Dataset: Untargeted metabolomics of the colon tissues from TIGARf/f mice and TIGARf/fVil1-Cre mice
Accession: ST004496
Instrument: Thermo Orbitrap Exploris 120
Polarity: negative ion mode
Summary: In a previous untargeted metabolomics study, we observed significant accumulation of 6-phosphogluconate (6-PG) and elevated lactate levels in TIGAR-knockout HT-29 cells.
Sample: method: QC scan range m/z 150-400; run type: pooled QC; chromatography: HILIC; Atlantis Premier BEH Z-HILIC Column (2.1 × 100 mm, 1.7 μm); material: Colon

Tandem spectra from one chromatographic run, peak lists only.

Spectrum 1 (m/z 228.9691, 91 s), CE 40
ProductMz Abund
202.0788 1.000
203.0867 0.988
201.0713 0.306
61.9885 0.115
202.1027 0.059
146.9661 0.031
202.9782 0.030
112.0203 0.027
106.1361 0.024

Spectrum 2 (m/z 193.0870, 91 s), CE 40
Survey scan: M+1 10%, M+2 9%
ProductMz Abund
193.0883 1.000
59.6295 0.312
50.8664 0.278
152.3363 0.249

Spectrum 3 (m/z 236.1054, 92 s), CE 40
ProductMz Abund
203.0874 1.000
202.0788 0.950
59.0139 0.526
201.0712 0.334
236.1028 0.045

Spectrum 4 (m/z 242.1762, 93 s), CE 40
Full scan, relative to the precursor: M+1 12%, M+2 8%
ProductMz Abund
203.0872 1.000
202.0788 0.896
201.0715 0.278
242.1772 0.051
61.9885 0.044
203.0524 0.029
202.9781 0.027
225.1502 0.027
202.0556 0.025

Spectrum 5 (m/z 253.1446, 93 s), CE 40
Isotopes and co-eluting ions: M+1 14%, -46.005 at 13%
ProductMz Abund
203.0871 1.000
202.0788 0.943
201.0715 0.360
209.1542 0.046
203.0515 0.033
180.0742 0.031
168.9203 0.027
202.0575 0.021

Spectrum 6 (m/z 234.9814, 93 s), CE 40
ProductMz Abund
203.0871 1.000
202.0788 0.960
59.0139 0.555
201.0716 0.359
168.9899 0.101
234.9817 0.076
203.0525 0.030
201.0378 0.030
202.0584 0.028
220.8787 0.027

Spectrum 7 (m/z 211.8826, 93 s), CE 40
ProductMz Abund
202.0788 1.000
203.0873 0.997
126.9052 0.316
201.0720 0.279
64.9704 0.087
63.9627 0.069
61.9884 0.064
141.0018 0.040
202.9773 0.032
148.1151 0.026
76.0230 0.025

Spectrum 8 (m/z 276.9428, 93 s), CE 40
ProductMz Abund
203.0866 1.000
202.0788 0.967
201.0717 0.291
176.9292 0.097
202.0555 0.056
202.9777 0.033
155.8498 0.028
168.9420 0.028
215.1404 0.025

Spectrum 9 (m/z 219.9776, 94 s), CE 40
ProductMz Abund
203.0870 1.000
202.0788 0.858
61.9884 0.371
201.0720 0.359
202.1029 0.052
57.0582 0.030
82.9435 0.027

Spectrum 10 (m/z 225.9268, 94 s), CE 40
ProductMz Abund
202.0788 1.000
203.0869 0.917
61.9884 0.532
201.0708 0.313
143.9916 0.053
225.9276 0.047
80.9871 0.031

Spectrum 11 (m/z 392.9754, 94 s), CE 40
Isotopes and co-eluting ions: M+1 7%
ProductMz Abund
202.0788 1.000
203.0873 0.959
201.0715 0.356
61.9886 0.102
146.9666 0.066
202.9792 0.035
392.9773 0.033
183.9774 0.029
165.2068 0.025
164.1560 0.024

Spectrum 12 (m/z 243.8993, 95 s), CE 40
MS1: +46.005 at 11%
ProductMz Abund
203.0870 1.000
202.0788 0.978
61.9884 0.415
201.0713 0.337
197.9064 0.097
243.8995 0.072
130.8379 0.030
184.0645 0.028
97.0841 0.026

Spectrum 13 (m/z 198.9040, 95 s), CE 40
ProductMz Abund
106.9187 1.000
61.9883 0.472
181.2278 0.381
126.0549 0.323

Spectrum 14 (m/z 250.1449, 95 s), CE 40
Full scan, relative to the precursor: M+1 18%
ProductMz Abund
202.0788 1.000
203.0874 0.835
201.0720 0.327
250.1454 0.112
202.1031 0.054
202.9773 0.039
153.1262 0.027

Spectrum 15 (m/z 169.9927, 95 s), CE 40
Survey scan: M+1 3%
ProductMz Abund
72.4271 1.000
160.6311 0.980
148.6526 0.887

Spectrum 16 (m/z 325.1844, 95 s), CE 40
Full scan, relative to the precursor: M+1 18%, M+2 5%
ProductMz Abund
203.0870 1.000
202.0788 0.934
325.1852 0.353
201.0721 0.295
183.0121 0.157
202.9777 0.035
297.3603 0.028
151.8723 0.026
52.9955 0.026

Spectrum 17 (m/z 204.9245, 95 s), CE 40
ProductMz Abund
203.0869 1.000
202.0788 0.957
201.0712 0.299
61.9884 0.130
119.9479 0.052
202.0537 0.021

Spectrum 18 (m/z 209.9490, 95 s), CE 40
ProductMz Abund
203.0872 1.000
202.0788 0.921
201.0712 0.297
61.9885 0.213
84.9912 0.084
209.9497 0.038
69.9260 0.031
123.0301 0.024

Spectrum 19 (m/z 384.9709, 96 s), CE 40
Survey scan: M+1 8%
ProductMz Abund
202.0788 1.000
203.0870 0.913
201.0720 0.317
202.9780 0.032
244.8349 0.025
263.9043 0.024

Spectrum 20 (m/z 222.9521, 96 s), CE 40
ProductMz Abund
203.0870 1.000
202.0788 0.983
59.0139 0.515
201.0722 0.291
61.9884 0.254
141.0174 0.161
180.0312 0.146
202.0555 0.068
74.9911 0.056
202.1027 0.053
149.0091 0.052
153.0217 0.041
222.9514 0.035
126.0104 0.031

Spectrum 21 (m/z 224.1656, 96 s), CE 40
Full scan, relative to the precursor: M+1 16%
ProductMz Abund
202.0788 1.000
203.0871 0.891
201.0712 0.312
224.1666 0.082
61.9882 0.051
126.9054 0.040
118.8340 0.030

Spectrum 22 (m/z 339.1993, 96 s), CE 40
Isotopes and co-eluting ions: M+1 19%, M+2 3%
ProductMz Abund
202.0788 1.000
203.0868 0.990
339.1992 0.379
201.0712 0.290
183.0121 0.197
107.0296 0.033
218.9230 0.030
210.9303 0.029

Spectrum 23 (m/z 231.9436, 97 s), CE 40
ProductMz Abund
203.0872 1.000
202.0788 0.991
61.9883 0.697
201.0715 0.374
146.9662 0.233
106.0745 0.028

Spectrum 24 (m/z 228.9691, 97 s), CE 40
ProductMz Abund
203.0870 1.000
202.0788 0.896
201.0717 0.298
61.9884 0.122
202.0557 0.055
203.9100 0.028
56.8914 0.025

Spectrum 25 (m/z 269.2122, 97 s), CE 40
ProductMz Abund
202.0788 1.000
203.0869 0.948
201.0715 0.322
202.1028 0.054
269.2145 0.049
202.9768 0.034
260.0261 0.031
167.8585 0.025

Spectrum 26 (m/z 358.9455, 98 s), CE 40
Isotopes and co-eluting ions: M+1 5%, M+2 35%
ProductMz Abund
202.0788 1.000
203.0872 0.902
201.0714 0.385
176.9302 0.093
194.9401 0.080
294.9001 0.053
276.8890 0.037
220.9959 0.030
215.9509 0.029
338.1798 0.029
204.1640 0.027

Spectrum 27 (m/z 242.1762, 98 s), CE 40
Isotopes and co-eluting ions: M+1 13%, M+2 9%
ProductMz Abund
202.0788 1.000
203.0869 0.948
201.0715 0.378
242.1757 0.053
61.9883 0.035
174.8049 0.026

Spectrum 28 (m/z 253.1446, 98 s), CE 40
ProductMz Abund
203.0871 1.000
202.0788 0.909
201.0716 0.311
209.1545 0.052
201.8897 0.029
82.8865 0.027
93.8909 0.024

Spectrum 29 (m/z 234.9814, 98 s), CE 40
ProductMz Abund
202.0788 1.000
203.0867 0.986
59.0138 0.703
201.0713 0.350
202.0555 0.065
234.9789 0.062
168.9889 0.058
175.9630 0.049
102.8506 0.037

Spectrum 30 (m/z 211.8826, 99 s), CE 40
ProductMz Abund
202.0788 1.000
203.0870 0.931
201.0710 0.299
126.9050 0.246
64.9705 0.090
141.0017 0.074
63.9625 0.059
203.0522 0.030
184.1621 0.029
156.0118 0.028
199.0954 0.027

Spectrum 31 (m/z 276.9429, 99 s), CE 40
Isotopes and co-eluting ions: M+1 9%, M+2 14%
ProductMz Abund
203.0870 1.000
202.0788 0.956
201.0715 0.322
176.9296 0.114
202.1029 0.064
194.9404 0.053
202.9787 0.030
88.0000 0.029
210.0435 0.028

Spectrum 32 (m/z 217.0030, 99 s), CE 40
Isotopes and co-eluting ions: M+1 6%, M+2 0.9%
ProductMz Abund
203.0871 1.000
202.0788 0.875
201.0721 0.239
59.0138 0.068

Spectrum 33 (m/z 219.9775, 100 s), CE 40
ProductMz Abund
203.0870 1.000
202.0788 0.924
61.9884 0.455
201.0716 0.342

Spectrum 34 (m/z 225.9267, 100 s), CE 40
ProductMz Abund
202.0788 1.000
203.0873 0.998
61.9884 0.809
201.0718 0.416
225.9261 0.054
143.9914 0.052
188.9696 0.036
61.0175 0.035
86.0503 0.033

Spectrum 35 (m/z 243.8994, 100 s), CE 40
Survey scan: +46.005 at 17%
ProductMz Abund
202.0788 1.000
203.0872 0.905
201.0720 0.267
61.9884 0.259
197.9075 0.082
70.9110 0.032
202.0578 0.027

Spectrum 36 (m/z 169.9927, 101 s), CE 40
ProductMz Abund
66.1551 1.000
73.2776 0.906
65.3958 0.876
131.1905 0.829
68.5025 0.807
85.9535 0.784

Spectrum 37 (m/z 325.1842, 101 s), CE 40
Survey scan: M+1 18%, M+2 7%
ProductMz Abund
202.0788 1.000
203.0874 0.964
201.0712 0.359
325.1849 0.324
183.0119 0.195

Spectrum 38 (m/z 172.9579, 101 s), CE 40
ProductMz Abund
108.9906 1.000
54.0401 0.726
68.4576 0.687

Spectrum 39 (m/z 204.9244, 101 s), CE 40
ProductMz Abund
202.0788 1.000
203.0872 0.977
201.0715 0.261
61.9885 0.105
119.9472 0.046
203.0526 0.035
156.9518 0.034

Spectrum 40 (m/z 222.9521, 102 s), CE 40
ProductMz Abund
202.0788 1.000
203.0872 0.957
59.0139 0.626
201.0721 0.334
61.9884 0.266
141.0170 0.183
180.0314 0.160
74.9910 0.074
149.0102 0.073
203.0512 0.049
206.0112 0.048
93.0016 0.038
126.0091 0.037
202.0585 0.023

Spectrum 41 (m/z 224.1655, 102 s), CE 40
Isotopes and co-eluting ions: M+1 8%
ProductMz Abund
203.0866 1.000
202.0788 0.909
201.0709 0.281
224.1658 0.095

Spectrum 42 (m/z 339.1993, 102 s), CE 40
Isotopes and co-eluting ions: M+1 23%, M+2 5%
ProductMz Abund
203.0869 1.000
202.0788 0.957
339.1991 0.404
201.0716 0.388
183.0129 0.165
203.0519 0.045
96.9516 0.033
245.8210 0.030

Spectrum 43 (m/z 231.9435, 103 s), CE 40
ProductMz Abund
202.0788 1.000
203.0871 0.970
61.9884 0.528
201.0711 0.347
146.9661 0.177
98.9713 0.029

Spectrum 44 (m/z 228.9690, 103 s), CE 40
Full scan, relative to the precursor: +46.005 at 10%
ProductMz Abund
203.0871 1.000
202.0788 0.914
201.0715 0.324
61.9885 0.110
58.9253 0.035
58.9292 0.035
146.9668 0.031
146.1163 0.027

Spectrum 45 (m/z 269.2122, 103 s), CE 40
ProductMz Abund
203.0867 1.000
202.0788 0.999
201.0715 0.400
269.2130 0.055
202.9791 0.038
180.0972 0.037

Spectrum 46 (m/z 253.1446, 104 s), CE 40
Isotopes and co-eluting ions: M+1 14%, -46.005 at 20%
ProductMz Abund
202.0788 1.000
203.0871 0.939
201.0713 0.291
209.1547 0.050
202.9779 0.042
106.9534 0.030

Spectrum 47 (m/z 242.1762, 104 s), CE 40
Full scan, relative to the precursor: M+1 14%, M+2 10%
ProductMz Abund
202.0788 1.000
203.0871 0.861
201.0715 0.266
202.0557 0.062
242.1769 0.053
188.1344 0.038
225.1517 0.033
202.9745 0.033
61.9883 0.032
203.0516 0.028

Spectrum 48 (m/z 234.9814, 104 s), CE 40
ProductMz Abund
59.0139 1.000
203.0871 0.962
202.0788 0.920
201.0720 0.316
168.9898 0.102
131.9731 0.049
175.9638 0.046
234.9822 0.042
202.9790 0.035
94.9830 0.034
198.8396 0.032

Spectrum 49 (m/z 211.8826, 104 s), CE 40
ProductMz Abund
202.0788 1.000
203.0874 0.918
126.9052 0.332
201.0712 0.321
64.9703 0.090
202.0558 0.059
63.9623 0.050
202.9769 0.042
59.9554 0.034
92.0505 0.034
104.9030 0.034
67.8885 0.033
203.0521 0.033

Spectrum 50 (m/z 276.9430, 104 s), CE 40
ProductMz Abund
203.0872 1.000
202.0788 0.947
201.0718 0.313
176.9298 0.131
194.9414 0.037
202.0557 0.032
200.7720 0.030

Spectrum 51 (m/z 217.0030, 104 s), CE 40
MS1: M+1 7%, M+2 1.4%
ProductMz Abund
202.0788 1.000
203.0873 0.989
201.0719 0.362
59.0140 0.178
60.0175 0.062
202.1027 0.058
202.0563 0.025
